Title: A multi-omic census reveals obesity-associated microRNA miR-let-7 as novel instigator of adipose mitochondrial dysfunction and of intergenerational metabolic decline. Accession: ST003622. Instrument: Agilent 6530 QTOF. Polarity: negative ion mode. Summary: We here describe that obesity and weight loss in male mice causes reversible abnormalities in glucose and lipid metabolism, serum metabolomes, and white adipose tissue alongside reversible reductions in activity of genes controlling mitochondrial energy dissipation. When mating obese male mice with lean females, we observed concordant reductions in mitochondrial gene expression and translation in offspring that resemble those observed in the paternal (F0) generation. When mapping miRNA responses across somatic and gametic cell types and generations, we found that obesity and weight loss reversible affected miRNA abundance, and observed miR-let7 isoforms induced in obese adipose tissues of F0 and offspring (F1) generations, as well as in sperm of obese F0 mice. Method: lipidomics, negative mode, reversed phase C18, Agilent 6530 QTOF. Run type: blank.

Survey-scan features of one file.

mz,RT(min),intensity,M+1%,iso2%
195.086,10.01,1.3e3,-,-
182.993,10.01,1.2e3,-,-
511.019,10.01,1.1e3,-,-
745.006,10.01,1.1e3,-,-
704.010,10.01,9.3e2,-,-
288.014,10.02,1.6e3,-,-
356.969,10.02,1.5e3,-,-
965.996,10.02,1.1e3,-,-
464.141,10.02,1.1e3,-,-
656.891,10.02,1.0e3,-,-
471.033,10.03,1.1e3,-,-
472.009,10.03,9.4e2,-,-
520.969,10.03,1.6e3,-,-
826.992,10.03,1.1e3,-,-
146.972,10.03,1.1e3,-,-
192.963,10.03,1.1e3,-,-
381.232,10.03,9.5e2,-,-
335.041,10.04,1.7e3,-,-
687.005,10.04,1.4e3,-,-
529.027,10.04,1.3e3,-,-
169.062,10.04,9.7e2,-,-
139.007,10.04,9.5e2,-,-
888.991,10.05,9.4e2,-,-
161.050,10.05,9.1e2,-,-
383.180,10.06,1.2e3,-,-
234.979,10.06,1.2e3,-,-
269.243,10.06,1.1e3,-,-
483.136,10.06,1.0e3,-,-
769.005,10.07,9.4e2,-,-
341.111,10.08,1.7e3,-,-
688.995,10.08,9.8e2,-,-
155.031,10.08,1.6e3,-,-
364.980,10.08,1.4e3,-,-
282.976,10.08,1.4e3,-,-
375.183,10.08,9.9e2,-,-
297.243,10.08,9.1e2,-,-
253.033,10.09,1.7e3,-,-
367.001,10.09,1.5e3,-,-
958.972,10.09,1.2e3,-,-
421.163,10.09,1.2e3,-,-
181.071,10.09,1.0e3,-,-
792.742,10.09,9.7e2,-,-
301.011,10.10,1.7e3,-,-
827.001,10.10,1.2e3,-,-
363.250,10.10,1.1e3,-,-
382.137,10.10,1.1e3,-,-
160.063,10.10,1.1e3,-,-
383.011,10.10,1.0e3,-,-
139.011,10.10,1.0e3,-,-
226.003,10.10,9.2e2,-,-
581.039,10.11,1.2e3,-,-
455.101,10.11,1.1e3,-,-
865.022,10.11,9.7e2,-,-
547.016,10.11,9.6e2,-,-
198.978,10.12,1.8e3,-,-
219.010,10.12,1.6e3,-,-
520.957,10.12,1.4e3,-,-
403.121,10.12,1.3e3,-,-
529.015,10.12,1.1e3,-,-
383.176,10.13,1.5e3,-,-
367.007,10.13,1.3e3,-,-
159.115,10.13,1.2e3,-,-
401.134,10.13,1.1e3,-,-
128.036,10.13,1.1e3,-,-
499.172,10.13,1.3e3,-,-
775.614,10.13,1.1e3,-,-
915.005,10.13,9.6e2,-,-
941.001,10.13,9.2e2,-,-
240.100,10.14,1.5e3,-,-
949.005,10.14,1.1e3,-,-
421.160,10.15,1.3e3,-,-
181.075,10.15,1.2e3,-,-
859.008,10.15,1.1e3,-,-
430.157,10.15,9.7e2,-,-
157.125,10.16,1.3e3,-,-
195.083,10.16,1.3e3,-,-
142.118,10.16,1.2e3,-,-
146.973,10.16,1.1e3,-,-
642.996,10.17,1.6e3,-,-
102.936,10.17,1.1e3,-,-
337.231,10.17,1.1e3,-,-
464.135,10.17,9.8e2,-,-
581.023,10.18,1.3e3,-,-
629.015,10.18,1.0e3,-,-
472.009,10.18,1.0e3,-,-
793.013,10.18,9.4e2,-,-
422.998,10.19,1.3e3,-,-
635.023,10.19,1.0e3,-,-
202.034,10.20,1.5e3,-,-
239.000,10.20,1.3e3,-,-
520.911,10.21,1.6e3,-,-
478.993,10.21,1.4e3,-,-
656.891,10.21,1.3e3,-,-
169.064,10.21,1.2e3,-,-
255.015,10.21,1.0e3,-,-
233.033,10.22,1.7e3,-,-
794.759,10.22,1.6e3,55,-
656.885,10.22,1.2e3,-,-
379.090,10.22,1.2e3,-,-
908.995,10.22,9.5e2,-,-
675.023,10.23,1.6e3,-,-
1037.008,10.23,1.2e3,-,-
159.113,10.23,1.2e3,-,-
838.786,10.23,9.9e2,-,-
528.452,10.23,9.4e2,-,-
129.058,10.23,9.2e2,-,-
203.032,10.23,1.5e3,-,-
375.178,10.23,1.2e3,-,-
423.137,10.23,1.2e3,-,-
745.007,10.23,1.2e3,-,-
930.978,10.24,1.1e3,-,-
269.246,10.24,1.1e3,-,-
441.257,10.24,9.2e2,-,-
663.011,10.26,1.3e3,-,-
471.026,10.26,1.2e3,-,-
142.120,10.26,1.2e3,-,-
374.026,10.26,1.1e3,-,-
325.182,10.26,1.0e3,-,-
297.086,10.27,1.6e3,-,-
203.029,10.27,1.5e3,-,-
299.147,10.27,1.5e3,-,-
96.971,10.27,1.2e3,-,-
139.010,10.27,1.2e3,-,-
157.087,10.27,1.1e3,-,-
892.827,10.27,1.4e3,71,-
455.110,10.27,1.1e3,-,-
504.133,10.27,9.3e2,-,-
146.975,10.28,1.4e3,-,-
171.102,10.28,1.4e3,-,-
594.978,10.28,9.2e2,-,-
195.084,10.29,1.3e3,-,-
195.994,10.29,1.2e3,-,-
383.018,10.29,1.0e3,-,-
378.101,10.29,9.6e2,-,-
161.046,10.29,9.4e2,-,-
159.115,10.30,1.4e3,-,-
793.000,10.30,1.1e3,-,-
529.023,10.31,1.1e3,-,-
269.248,10.31,1.1e3,-,-
128.036,10.31,1.1e3,-,-
874.030,10.31,1.0e3,-,-
430.973,10.31,9.1e2,-,-
301.011,10.32,1.7e3,-,-
367.001,10.32,1.6e3,-,-
792.026,10.32,1.1e3,-,-
219.008,10.32,1.4e3,-,-
813.017,10.32,1.0e3,-,-
520.975,10.33,1.6e3,-,-
297.244,10.33,1.1e3,-,-
255.013,10.34,1.0e3,-,-
547.021,10.34,1.0e3,-,-
949.011,10.34,1.0e3,-,-
687.003,10.35,1.4e3,-,-
465.018,10.35,1.1e3,-,-
581.392,10.35,9.5e2,-,-
793.011,10.35,9.3e2,-,-
676.987,10.35,9.1e2,-,-
307.030,10.36,1.5e3,-,-
157.088,10.36,1.3e3,-,-
160.062,10.36,1.2e3,-,-
489.291,10.36,1.1e3,-,-
553.031,10.36,1.1e3,-,-
423.135,10.37,1.3e3,-,-
226.983,10.37,1.3e3,-,-
865.021,10.37,9.1e2,-,-
808.977,10.37,9.1e2,-,-
375.184,10.37,1.2e3,-,-
745.006,10.37,1.1e3,-,-
128.039,10.37,9.3e2,-,-
240.101,10.38,1.4e3,-,-
239.004,10.38,1.3e3,-,-
401.132,10.38,1.2e3,-,-
319.233,10.38,1.2e3,-,-
156.030,10.38,1.1e3,-,-
161.048,10.38,1.1e3,-,-
195.998,10.38,1.1e3,-,-
181.072,10.39,1.0e3,-,-
234.978,10.39,1.0e3,-,-
581.032,10.40,1.3e3,-,-
469.203,10.40,1.2e3,-,-
464.136,10.40,1.1e3,-,-
325.187,10.40,1.1e3,-,-
568.996,10.40,9.4e2,-,-
182.993,10.41,1.2e3,-,-
375.179,10.41,1.2e3,-,-
839.024,10.41,1.0e3,-,-
294.960,10.41,9.8e2,-,-
396.988,10.42,1.2e3,-,-
401.141,10.42,1.1e3,-,-
219.008,10.42,1.7e3,-,-
471.030,10.42,1.2e3,-,-
403.119,10.42,1.0e3,-,-
382.135,10.42,1.0e3,-,-
381.233,10.42,9.9e2,-,-
456.032,10.42,9.5e2,-,-
225.999,10.43,1.3e3,-,-
174.007,10.43,1.3e3,-,-
605.006,10.44,1.6e3,-,-
965.994,10.44,1.0e3,-,-
786.010,10.44,1.0e3,-,-
808.774,10.44,1.0e3,-,-
650.995,10.44,9.8e2,-,-
483.147,10.44,9.6e2,-,-
277.187,10.45,1.7e3,-,-
383.014,10.45,1.1e3,-,-
374.034,10.45,9.4e2,-,-
620.026,10.45,9.3e2,-,-
340.128,10.47,1.4e3,-,-
303.003,10.47,1.3e3,-,-
472.005,10.47,1.2e3,-,-
430.158,10.47,1.1e3,-,-
520.909,10.47,1.2e3,-,-
139.013,10.47,1.1e3,-,-
384.937,10.47,1.0e3,-,-
643.221,10.47,9.7e2,-,-
827.001,10.48,1.3e3,-,-
381.170,10.48,1.1e3,-,-
297.085,10.49,1.6e3,-,-
337.235,10.49,1.4e3,-,-
906.850,10.49,1.2e3,60,-
635.020,10.49,1.2e3,-,-
540.003,10.49,9.1e2,-,-
367.005,10.50,1.7e3,-,-
301.014,10.50,1.5e3,-,-
155.031,10.50,1.5e3,-,-
174.005,10.50,1.5e3,-,-
311.171,10.50,1.3e3,-,-
202.033,10.50,1.3e3,-,-
642.997,10.51,1.5e3,-,-
915.010,10.51,1.1e3,-,-
169.065,10.51,9.3e2,-,-
520.969,10.52,1.6e3,-,-
203.033,10.52,1.5e3,-,-
581.027,10.52,1.4e3,-,-
234.979,10.52,1.1e3,-,-
373.200,10.52,1.1e3,-,-
932.861,10.52,9.2e2,-,-
467.307,10.53,1.3e3,-,-
745.013,10.53,1.2e3,-,-
504.137,10.53,1.0e3,-,-
171.102,10.54,1.7e3,-,-
134.049,10.54,1.3e3,-,-
401.137,10.54,1.3e3,-,-
908.991,10.54,1.0e3,-,-
375.179,10.54,9.8e2,-,-
181.073,10.55,1.4e3,-,-
766.984,10.55,1.3e3,-,-
732.995,10.55,9.3e2,-,-
352.215,10.56,1.2e3,-,-
269.244,10.57,1.2e3,-,-
958.972,10.57,1.2e3,-,-
772.998,10.58,1.4e3,-,-
219.010,10.58,1.3e3,-,-
375.185,10.59,1.2e3,-,-
139.008,10.59,1.2e3,-,-
464.139,10.59,1.1e3,-,-
504.133,10.59,1.1e3,-,-
299.149,10.60,1.5e3,-,-
581.035,10.60,1.5e3,-,-
471.035,10.60,1.4e3,-,-
198.980,10.60,1.4e3,-,-
379.087,10.60,1.0e3,-,-
367.360,10.60,9.9e2,-,-
627.203,10.60,9.2e2,-,-
309.178,10.61,1.7e3,-,-
203.033,10.61,1.6e3,-,-
240.101,10.61,1.4e3,-,-
292.035,10.61,1.1e3,-,-
203.102,10.61,9.8e2,-,-
949.003,10.61,1.1e3,-,-
717.029,10.61,1.0e3,-,-
226.983,10.62,1.3e3,-,-
142.120,10.62,1.3e3,-,-
347.149,10.62,1.2e3,-,-
274.964,10.62,1.1e3,-,-
363.144,10.62,9.3e2,-,-
635.029,10.63,1.3e3,-,-
921.871,10.63,1.2e3,-,-
813.010,10.63,1.2e3,-,-
554.007,10.63,1.1e3,-,-
282.255,10.64,1.7e3,-,-
769.004,10.64,1.0e3,-,-
822.789,10.64,9.5e2,-,-
855.005,10.64,9.2e2,-,-
203.029,10.65,1.4e3,-,-
383.016,10.65,1.0e3,-,-
908.995,10.65,9.7e2,-,-
340.126,10.66,1.4e3,-,-
353.209,10.66,1.4e3,-,-
195.087,10.66,1.1e3,-,-
375.179,10.66,1.1e3,-,-
693.020,10.66,1.1e3,-,-
382.135,10.66,1.1e3,-,-
629.021,10.66,1.0e3,-,-
403.125,10.66,1.1e3,-,-
363.253,10.66,9.3e2,-,-
469.210,10.67,1.3e3,-,-
839.022,10.67,1.0e3,-,-
486.995,10.67,9.9e2,-,-
529.022,10.68,1.3e3,-,-
403.121,10.68,1.2e3,-,-
946.892,10.68,1.2e3,-,-
269.243,10.69,1.2e3,-,-
611.015,10.69,1.2e3,-,-
160.063,10.69,1.2e3,-,-
192.963,10.69,1.1e3,-,-
726.981,10.69,1.1e3,-,-
157.088,10.69,1.0e3,-,-
99.010,10.69,9.8e2,-,-
663.025,10.70,1.1e3,-,-
308.004,10.70,1.1e3,-,-
717.021,10.70,1.0e3,-,-
319.233,10.71,1.2e3,-,-
381.229,10.71,9.9e2,-,-
594.974,10.71,9.3e2,-,-
726.969,10.71,9.2e2,-,-
348.968,10.71,9.2e2,-,-
202.034,10.71,1.3e3,-,-
299.191,10.71,9.9e2,-,-
478.992,10.72,1.5e3,-,-
155.032,10.72,1.4e3,-,-
181.072,10.72,1.3e3,-,-
471.029,10.72,1.3e3,-,-
997.014,10.72,9.2e2,-,-
239.004,10.73,1.6e3,-,-
551.213,10.73,1.1e3,-,-
547.017,10.73,1.0e3,-,-
378.102,10.73,9.6e2,-,-
182.991,10.73,9.4e2,-,-
687.006,10.74,1.5e3,-,-
711.011,10.74,1.0e3,-,-
233.034,10.75,1.7e3,-,-
171.136,10.75,1.1e3,-,-
401.138,10.76,1.2e3,-,-
102.935,10.76,1.1e3,-,-
381.231,10.76,9.8e2,-,-
827.008,10.76,9.5e2,-,-
274.967,10.76,1.3e3,-,-
538.026,10.76,1.1e3,-,-
160.064,10.76,1.1e3,-,-
520.970,10.77,1.7e3,-,-
375.181,10.77,1.3e3,-,-
848.986,10.77,1.2e3,-,-
706.982,10.77,1.0e3,-,-
203.033,10.78,1.3e3,-,-
423.130,10.79,1.5e3,-,-
297.248,10.79,1.2e3,-,-
337.230,10.79,1.2e3,-,-
769.007,10.79,1.1e3,-,-
464.134,10.79,9.5e2,-,-
297.243,10.80,1.0e3,-,-
182.995,10.81,1.2e3,-,-
732.997,10.81,1.0e3,-,-
895.007,10.81,9.2e2,-,-
308.002,10.82,1.2e3,-,-
441.256,10.82,1.0e3,-,-
990.985,10.82,9.5e2,-,-
130.951,10.82,9.2e2,-,-
269.248,10.83,1.5e3,-,-
663.011,10.83,9.5e2,-,-
233.031,10.84,1.5e3,-,-
471.035,10.84,1.3e3,-,-
865.022,10.84,1.2e3,-,-
385.004,10.85,1.0e3,-,-
221.002,10.85,1.6e3,-,-
142.118,10.85,1.4e3,-,-
934.880,10.85,1.1e3,-,-
160.061,10.85,1.0e3,-,-
739.010,10.85,9.1e2,-,-
282.978,10.86,1.5e3,-,-
325.183,10.86,1.5e3,-,-
396.990,10.86,1.3e3,-,-
367.009,10.86,1.3e3,-,-
139.009,10.86,1.1e3,-,-
792.859,10.86,1.0e3,-,-
793.006,10.86,1.0e3,-,-
622.005,10.87,1.3e3,-,-
202.037,10.87,1.2e3,-,-
554.012,10.87,1.1e3,-,-
960.905,10.87,1.1e3,-,-
234.977,10.88,1.3e3,-,-
540.002,10.88,1.2e3,-,-
915.012,10.88,1.1e3,-,-
382.140,10.88,9.4e2,-,-
216.937,10.88,9.3e2,-,-
219.008,10.89,1.6e3,-,-
146.974,10.89,1.3e3,-,-
635.025,10.89,1.1e3,-,-
489.285,10.89,1.1e3,-,-
299.147,10.90,1.6e3,-,-
745.006,10.90,1.6e3,-,-
827.003,10.90,1.2e3,-,-
464.141,10.90,1.2e3,-,-
212.096,10.90,9.3e2,-,-
663.024,10.90,1.3e3,-,-
239.001,10.90,1.3e3,-,-
528.982,10.90,1.1e3,-,-
874.024,10.90,1.0e3,-,-
382.132,10.90,9.7e2,-,-
299.194,10.90,9.6e2,-,-
